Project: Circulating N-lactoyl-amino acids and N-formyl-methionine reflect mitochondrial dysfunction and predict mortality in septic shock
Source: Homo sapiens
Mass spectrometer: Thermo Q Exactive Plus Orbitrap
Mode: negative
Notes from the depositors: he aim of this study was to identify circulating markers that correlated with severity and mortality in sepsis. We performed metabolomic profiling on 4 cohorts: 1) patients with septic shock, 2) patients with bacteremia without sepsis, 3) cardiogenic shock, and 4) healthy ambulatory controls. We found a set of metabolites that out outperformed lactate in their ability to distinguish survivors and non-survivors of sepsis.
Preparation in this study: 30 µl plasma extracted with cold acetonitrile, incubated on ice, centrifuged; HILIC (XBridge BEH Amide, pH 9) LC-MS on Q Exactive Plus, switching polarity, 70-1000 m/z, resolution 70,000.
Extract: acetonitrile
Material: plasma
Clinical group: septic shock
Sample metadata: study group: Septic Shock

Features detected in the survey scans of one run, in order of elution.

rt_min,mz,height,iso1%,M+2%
4.63,522.124,2.8e4,-,-
4.65,94.981,2.7e5,-,-
4.65,283.030,2.6e5,-,-
4.65,326.125,2.6e5,-,-
4.65,332.145,1.2e5,-,-
4.65,511.107,1.1e5,-,-
4.65,125.900,9.8e4,-,-
4.65,110.007,7.9e4,-,-
4.65,282.033,6.3e4,-,-
4.65,325.077,5.1e4,-,-
4.65,153.997,4.9e4,-,-
4.65,372.021,4.7e4,-,-
4.65,76.970,3.8e4,-,-
4.65,227.005,3.4e4,-,-
4.65,173.082,3.1e4,-,-
4.67,176.093,6.8e5,-,-
4.67,198.114,1.3e5,-,-
4.67,417.014,1.1e5,-,-
4.67,146.025,9.4e4,-,-
4.67,331.071,6.6e4,-,-
4.67,210.077,6.6e4,-,-
4.67,418.005,5.3e4,-,-
4.67,217.119,5.1e4,-,-
4.67,178.072,4.7e4,-,-
4.67,324.094,4.7e4,-,-
4.67,543.281,4.3e4,-,-
4.67,145.062,4.1e4,-,-
4.67,158.046,3.6e4,-,-
4.67,243.135,3.0e4,-,-
4.67,192.088,2.8e4,-,-
4.68,221.951,1.3e5,-,-
4.68,114.936,1.2e5,-,-
4.68,213.113,6.3e4,-,-
4.68,225.088,3.0e4,-,-
4.70,599.050,1.3e5,-,-
4.70,621.031,5.7e4,-,-
4.72,204.014,5.7e5,-,-
4.72,577.068,3.3e5,27,-
4.72,142.087,3.0e5,-,-
4.72,111.031,2.2e5,-,-
